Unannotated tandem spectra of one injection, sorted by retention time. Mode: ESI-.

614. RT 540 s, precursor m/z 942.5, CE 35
strong (>30%): 780.6 781.7 822.6 823.6 853.5
medium (5-30%): 634.6 651.6 652.6 724.6 796.3 814.6 852.8 865.7 894.7 898.2 925.6
weak (<5%): 316.5 394.6 694.6 854.4 900.5

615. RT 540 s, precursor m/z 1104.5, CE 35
strong (>30%): 780.5 781.4 795.5 924.5 925.4 942.5 1086.2
medium (5-30%): 394.7 651.5 693.9 736.5 777.8 778.7 796.6 822.6 823.6 864.7 865.3 906.3 908.1 915.6 926.1 943.7 975.4 976.0 976.6 984.3 1014.5 1015.5 1048.4 1083.7
weak (<5%): 522.3

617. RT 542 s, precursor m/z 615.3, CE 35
strong (>30%): 598.5
medium (5-30%): 251.1 573.4 579.6 597.7 599.4

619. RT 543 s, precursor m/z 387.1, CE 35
strong (>30%): 341.2

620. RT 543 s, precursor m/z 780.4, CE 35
strong (>30%): 651.5 652.6
medium (5-30%): 394.3 633.4 758.3
weak (<5%): 395.7 634.4

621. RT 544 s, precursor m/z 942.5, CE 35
strong (>30%): 780.6 781.6 853.6
medium (5-30%): 633.4 651.6 723.0 753.6 822.6 823.6 852.8
weak (<5%): 395.2 814.4

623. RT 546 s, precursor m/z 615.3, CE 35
strong (>30%): 573.5 598.5
medium (5-30%): 251.2 345.3 388.4 524.7 568.9 579.5 596.5 597.5
weak (<5%): 214.9

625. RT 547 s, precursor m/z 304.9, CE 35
strong (>30%): 174.9
medium (5-30%): 260.9
weak (<5%): 130.9

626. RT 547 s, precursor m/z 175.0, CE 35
strong (>30%): 130.9
medium (5-30%): 146.9

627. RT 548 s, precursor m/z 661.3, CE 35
strong (>30%): 352.9 531.0 547.0 615.0 616.5
medium (5-30%): 402.0 419.8 485.3 547.8 574.0 579.0 586.8 596.3 617.7 618.9 633.1 642.7 643.7
weak (<5%): 631.5

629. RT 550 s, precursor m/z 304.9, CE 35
strong (>30%): 174.9
medium (5-30%): 130.9 261.0

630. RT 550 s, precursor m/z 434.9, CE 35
strong (>30%): 304.9

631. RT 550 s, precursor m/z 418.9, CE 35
strong (>30%): 305.0
medium (5-30%): 289.0

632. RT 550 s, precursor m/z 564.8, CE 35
strong (>30%): 304.9 434.8
medium (5-30%): 419.0

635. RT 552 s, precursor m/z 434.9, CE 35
strong (>30%): 304.9

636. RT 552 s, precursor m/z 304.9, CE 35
strong (>30%): 174.9
medium (5-30%): 260.9

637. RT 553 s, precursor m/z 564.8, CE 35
strong (>30%): 304.9 434.8
weak (<5%): 418.9

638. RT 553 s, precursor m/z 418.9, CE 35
strong (>30%): 289.0 304.9

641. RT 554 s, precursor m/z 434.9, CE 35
strong (>30%): 304.9

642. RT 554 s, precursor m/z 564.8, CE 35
strong (>30%): 304.9 434.9

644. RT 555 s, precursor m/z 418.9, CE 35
strong (>30%): 304.9
medium (5-30%): 289.0

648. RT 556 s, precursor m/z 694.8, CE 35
strong (>30%): 434.9 564.9
medium (5-30%): 305.0

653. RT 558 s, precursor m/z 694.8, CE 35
strong (>30%): 434.9 564.8
medium (5-30%): 305.0

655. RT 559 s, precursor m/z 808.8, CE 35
strong (>30%): 678.8 694.8
medium (5-30%): 548.9 564.9
weak (<5%): 435.0

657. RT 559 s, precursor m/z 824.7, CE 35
strong (>30%): 694.7
medium (5-30%): 434.9 564.8

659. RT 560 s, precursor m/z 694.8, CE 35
strong (>30%): 435.0 564.8
medium (5-30%): 305.0

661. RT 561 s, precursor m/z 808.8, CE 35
strong (>30%): 694.8
medium (5-30%): 548.9 564.8 678.4 679.0
weak (<5%): 435.0

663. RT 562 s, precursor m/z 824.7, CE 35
strong (>30%): 694.7
medium (5-30%): 434.9 564.9

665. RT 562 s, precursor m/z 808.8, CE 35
strong (>30%): 694.8
medium (5-30%): 548.8 564.9 678.8
weak (<5%): 434.9

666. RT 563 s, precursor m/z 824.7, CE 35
strong (>30%): 564.8 694.8
medium (5-30%): 435.0

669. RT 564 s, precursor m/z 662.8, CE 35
strong (>30%): 548.8
medium (5-30%): 418.9 532.9
weak (<5%): 304.9

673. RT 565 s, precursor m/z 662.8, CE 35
strong (>30%): 548.9
medium (5-30%): 418.9 533.0
weak (<5%): 305.0 434.9

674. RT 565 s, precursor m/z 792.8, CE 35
strong (>30%): 678.7
medium (5-30%): 548.9 564.8 662.7

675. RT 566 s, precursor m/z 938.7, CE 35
strong (>30%): 824.7
medium (5-30%): 694.8 808.2 808.9
weak (<5%): 678.9

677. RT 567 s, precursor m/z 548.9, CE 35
strong (>30%): 419.0 434.9
medium (5-30%): 289.0 304.9 420.0 436.0

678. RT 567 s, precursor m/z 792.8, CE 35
strong (>30%): 678.8
medium (5-30%): 548.8 564.9 662.9

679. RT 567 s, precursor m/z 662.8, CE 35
strong (>30%): 548.8
medium (5-30%): 418.9 533.0
weak (<5%): 305.0 434.9

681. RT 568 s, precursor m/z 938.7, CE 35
strong (>30%): 808.7 824.7
medium (5-30%): 678.8 694.9

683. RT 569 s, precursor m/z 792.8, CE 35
strong (>30%): 678.7
medium (5-30%): 548.9 564.9 662.8

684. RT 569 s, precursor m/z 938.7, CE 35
strong (>30%): 808.8 824.8
medium (5-30%): 678.9 694.9

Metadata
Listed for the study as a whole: food metagenome, blank sample
Instrument: LTQ-FT (Thermo Fisher Scientific)
This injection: organism: food metagenome; food: Lactic acid bacteria beverages
Dataset: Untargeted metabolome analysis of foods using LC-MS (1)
